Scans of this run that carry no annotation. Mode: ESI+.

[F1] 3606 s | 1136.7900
311.3502|100; 974.9636|45; 1101.9484|44; 1024.7837|40; 1120.2043|33; 1118.9580|30; 812.9596|29; 309.2595|26; 411.4891|24; 528.3912|22

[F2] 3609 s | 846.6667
661.6774|100; 184.0915|61; 705.8019|59; 788.8457|51; 787.7897|23; 828.8655|15; 786.7985|10; 591.7473|9; 590.7007|7; 283.3006|7

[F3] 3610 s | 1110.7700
498.4329|100; 1093.1154|86; 475.2922|25; 826.8715|23; 396.4616|23; 439.3695|23; 527.4100|22; 1078.9285|21; 231.2508|20; 772.4086|18

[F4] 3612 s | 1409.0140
1344.2841|100; 805.4919|99; 1268.6603|87; 1114.0896|73; 1273.9999|60; 1379.1537|54; 1046.8981|47; 845.0721|45; 1006.8947|44; 631.0557|36

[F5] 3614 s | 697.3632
323.3660|100; 680.3047|84; 340.0784|26; 305.3553|19; 678.8120|5; 566.7790|5

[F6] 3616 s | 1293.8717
1276.1272|100; 1091.0634|61; 604.8050|60; 586.6417|47; 541.5210|25; 1070.8796|24; 1216.0052|23; 1176.5321|21; 1162.9465|20; 1241.7222|20

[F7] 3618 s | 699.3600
682.3707|100; 323.3496|55; 325.3039|28; 324.3393|22; 681.2247|16; 341.9778|12; 305.3513|10; 340.0452|8; 306.3789|6; 307.3688|6

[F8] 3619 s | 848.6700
707.6755|100; 184.0254|19; 789.6467|15; 830.8778|9; 663.6714|7; 790.6685|5; 665.7686|4; 708.5513|2

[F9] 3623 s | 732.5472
184.0073|100; 591.6285|83; 590.6758|10; 714.7537|5; 713.7135|4; 184.7946|3

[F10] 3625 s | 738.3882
695.6010|100; 378.3138|89; 663.4651|39; 720.5586|35; 361.2923|25; 558.6230|24; 665.6523|8; 379.1653|8; 482.4847|8; 721.5851|7

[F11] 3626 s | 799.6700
184.0398|100; 781.7750|27; 658.7128|10; 184.9225|6; 740.7050|5

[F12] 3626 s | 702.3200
339.2889|100; 364.2601|14; 313.2732|11; 266.2837|9; 311.2573|7; 95.0855|6; 121.1009|4; 135.1164|4; 109.1009|4; 97.1012|4

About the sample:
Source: Homo sapiens
Instrument: LTQ Orbitrap Velos
Preparation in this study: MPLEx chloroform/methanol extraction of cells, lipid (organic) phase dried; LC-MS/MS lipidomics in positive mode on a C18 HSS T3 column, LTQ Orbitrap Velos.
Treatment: icMERS-CoV infection
Time: 24 h
Material: primary lung fibroblasts
Method: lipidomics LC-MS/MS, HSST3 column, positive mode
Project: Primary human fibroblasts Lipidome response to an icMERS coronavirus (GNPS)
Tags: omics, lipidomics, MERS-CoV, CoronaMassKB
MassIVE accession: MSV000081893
